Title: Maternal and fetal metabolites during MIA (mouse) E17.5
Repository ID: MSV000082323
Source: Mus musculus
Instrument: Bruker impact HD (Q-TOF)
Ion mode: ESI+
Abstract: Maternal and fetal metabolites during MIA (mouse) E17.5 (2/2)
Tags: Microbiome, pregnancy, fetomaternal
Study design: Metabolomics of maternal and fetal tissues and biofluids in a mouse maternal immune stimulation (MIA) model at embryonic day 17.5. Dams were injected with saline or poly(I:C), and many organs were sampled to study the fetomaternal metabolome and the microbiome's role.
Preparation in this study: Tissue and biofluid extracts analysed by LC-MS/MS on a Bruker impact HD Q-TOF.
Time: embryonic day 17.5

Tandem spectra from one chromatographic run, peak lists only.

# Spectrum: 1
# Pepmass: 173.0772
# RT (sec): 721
|Mass|rel_int|
|:-:|:-:|
|80.948|145|
|130.061|85|
|173.075|1000|

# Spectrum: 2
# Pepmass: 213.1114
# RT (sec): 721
|Mass|rel_int|
|:-:|:-:|
|157.089|105|
|160.086|83|
|175.107|105|
|195.123|143|
|213.113|1000|

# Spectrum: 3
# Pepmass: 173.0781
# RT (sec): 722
|Mass|rel_int|
|:-:|:-:|
|128.092|60|
|130.061|95|
|132.930|55|
|173.076|1000|

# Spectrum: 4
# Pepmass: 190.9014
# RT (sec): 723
|Mass|rel_int|
|:-:|:-:|
|108.062|300|
|118.087|222|
|124.079|300|
|134.083|356|
|149.081|267|
|149.955|244|
|153.957|200|
|154.079|367|
|185.974|189|
|190.902|1000|

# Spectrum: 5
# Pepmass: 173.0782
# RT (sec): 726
|Mass|rel_int|
|:-:|:-:|
|85.040|68|
|121.031|58|
|130.060|131|
|131.059|29|
|173.077|1000|

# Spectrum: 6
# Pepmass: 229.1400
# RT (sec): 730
|Mass|rel_int|
|:-:|:-:|
|91.978|49|
|124.085|44|
|145.957|32|
|148.090|32|
|156.975|38|
|163.963|32|
|181.971|72|
|186.977|120|
|187.118|49|
|188.980|70|
|200.904|38|
|213.114|44|
|220.868|44|
|229.139|1000|

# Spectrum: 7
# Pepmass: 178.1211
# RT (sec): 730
|Mass|rel_int|
|:-:|:-:|
|111.092|83|
|119.051|102|
|133.074|83|
|135.918|68|
|137.918|102|
|153.936|49|
|178.120|1000|

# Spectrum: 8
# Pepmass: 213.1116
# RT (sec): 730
|Mass|rel_int|
|:-:|:-:|
|130.064|84|
|131.062|142|
|173.082|53|
|213.110|1000|

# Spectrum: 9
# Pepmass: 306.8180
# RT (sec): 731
|Mass|rel_int|
|:-:|:-:|
|80.947|548|
|82.945|134|
|91.054|110|
|138.904|95|
|140.900|117|
|150.994|64|
|175.024|67|
|181.191|78|
|182.091|81|
|184.980|67|
|190.901|67|
|279.906|71|
|305.156|1000|
|305.289|138|

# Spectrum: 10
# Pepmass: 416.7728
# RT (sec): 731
|Mass|rel_int|
|:-:|:-:|
|80.946|1000|
|82.943|172|
|154.879|100|
|162.902|100|
|190.898|167|
|215.093|105|
|248.855|163|
|255.033|109|
|260.839|138|
|288.963|105|
|292.876|121|
|300.814|113|
|312.105|105|
|369.216|100|

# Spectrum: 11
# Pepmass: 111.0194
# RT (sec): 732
|Mass|rel_int|
|:-:|:-:|
|88.002|78|
|96.007|46|
|97.010|1000|
|100.014|73|
|106.014|396|
|109.043|86|

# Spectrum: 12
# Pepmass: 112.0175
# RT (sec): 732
|Mass|rel_int|
|:-:|:-:|
|78.995|192|
|88.004|467|
|97.010|1000|
|98.006|257|
|100.006|112|
|106.013|383|
|107.011|234|
|109.020|238|
|110.009|79|

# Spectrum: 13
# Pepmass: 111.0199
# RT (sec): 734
|Mass|rel_int|
|:-:|:-:|
|88.002|213|
|89.005|132|
|97.009|1000|
|98.006|224|
|100.013|62|
|106.013|272|
|106.134|51|
|109.013|151|
|111.018|154|

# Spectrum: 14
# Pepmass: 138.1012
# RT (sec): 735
|Mass|rel_int|
|:-:|:-:|
|79.018|149|
|80.947|100|
|138.100|1000|

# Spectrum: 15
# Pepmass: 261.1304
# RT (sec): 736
|Mass|rel_int|
|:-:|:-:|
|80.947|39|
|88.039|76|
|116.971|39|
|154.965|79|
|155.052|57|
|170.994|66|
|184.887|60|
|203.116|109|
|216.110|63|
|218.924|85|
|243.896|112|
|259.110|63|
|259.177|54|
|261.131|1000|

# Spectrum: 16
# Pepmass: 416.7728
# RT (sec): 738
|Mass|rel_int|
|:-:|:-:|
|80.946|1000|
|82.944|271|
|163.001|167|
|184.888|119|
|230.986|86|
|249.860|119|
|254.829|129|
|300.827|95|
|303.158|95|
|352.847|105|
|369.887|90|
|375.027|152|
|376.990|105|
|378.997|90|

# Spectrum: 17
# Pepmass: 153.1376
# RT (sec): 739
|Mass|rel_int|
|:-:|:-:|
|130.006|77|
|153.139|1000|

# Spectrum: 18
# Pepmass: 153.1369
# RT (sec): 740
|Mass|rel_int|
|:-:|:-:|
|84.053|48|
|110.086|87|
|113.089|90|
|135.919|64|
|137.030|80|
|153.137|1000|

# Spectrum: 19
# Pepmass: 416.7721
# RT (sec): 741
|Mass|rel_int|
|:-:|:-:|
|80.946|1000|
|90.977|258|
|119.087|137|
|161.022|167|
|162.905|104|
|184.888|238|
|190.910|342|
|208.914|179|
|250.857|175|
|288.967|108|
|337.075|142|
|356.093|108|
|358.996|142|
|414.274|108|

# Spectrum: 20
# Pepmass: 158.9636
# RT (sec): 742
|Mass|rel_int|
|:-:|:-:|
|90.976|1000|
|91.977|92|
|158.964|190|

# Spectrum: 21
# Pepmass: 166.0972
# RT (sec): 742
|Mass|rel_int|
|:-:|:-:|
|83.058|92|
|96.078|77|
|122.093|66|
|124.089|438|
|125.083|49|
|126.077|89|
|154.018|80|
|166.096|1000|

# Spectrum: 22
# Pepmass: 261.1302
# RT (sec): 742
|Mass|rel_int|
|:-:|:-:|
|82.944|75|
|90.974|60|
|143.973|101|
|164.032|104|
|184.857|108|
|184.882|52|
|219.066|78|
|219.137|86|
|220.878|146|
|231.120|108|
|245.112|90|
|261.129|1000|

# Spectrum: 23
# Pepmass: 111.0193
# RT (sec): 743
|Mass|rel_int|
|:-:|:-:|
|88.004|153|
|97.009|1000|
|106.012|216|
|109.019|239|

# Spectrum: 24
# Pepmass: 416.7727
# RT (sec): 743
|Mass|rel_int|
|:-:|:-:|
|80.947|1000|
|82.943|311|
|90.977|175|
|168.919|124|
|184.864|100|
|184.889|203|
|218.920|199|
|246.877|124|
|248.049|120|
|248.805|96|
|248.866|112|
|278.822|108|
|280.984|116|
|375.283|112|

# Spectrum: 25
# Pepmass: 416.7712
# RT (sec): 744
|Mass|rel_int|
|:-:|:-:|
|80.947|1000|
|82.944|187|
|149.017|98|
|175.036|140|
|181.911|111|
|184.886|315|
|190.902|196|
|221.821|149|
|248.871|166|
|267.059|106|
|324.914|106|
|350.015|119|
|356.109|102|
|369.222|106|

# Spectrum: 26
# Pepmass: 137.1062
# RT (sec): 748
|Mass|rel_int|
|:-:|:-:|
|88.955|115|
|137.106|1000|

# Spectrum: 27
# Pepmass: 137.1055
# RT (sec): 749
|Mass|rel_int|
|:-:|:-:|
|79.020|151|
|80.946|124|
|97.041|77|
|97.074|96|
|118.962|81|
|137.107|1000|

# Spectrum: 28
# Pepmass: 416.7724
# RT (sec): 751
|Mass|rel_int|
|:-:|:-:|
|80.948|1000|
|82.946|166|
|101.072|70|
|184.889|80|
|189.077|108|
|220.014|80|
|248.861|118|
|254.040|96|
|262.983|80|
|288.948|118|
|306.899|76|
|368.795|83|
|395.218|99|
|414.285|92|

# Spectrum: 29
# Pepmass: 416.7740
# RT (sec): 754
|Mass|rel_int|
|:-:|:-:|
|80.946|1000|
|82.945|266|
|107.965|94|
|162.908|100|
|163.004|144|
|175.042|94|
|184.886|191|
|190.899|306|
|216.185|72|
|241.041|91|
|273.084|84|
|314.836|91|
|321.068|100|
|414.913|81|

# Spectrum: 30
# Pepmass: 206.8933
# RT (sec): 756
|Mass|rel_int|
|:-:|:-:|
|80.947|1000|
|90.977|105|
|106.960|50|
|123.042|55|
|124.085|123|
|150.064|114|
|164.973|155|
|165.144|100|
|166.116|77|
|179.984|95|
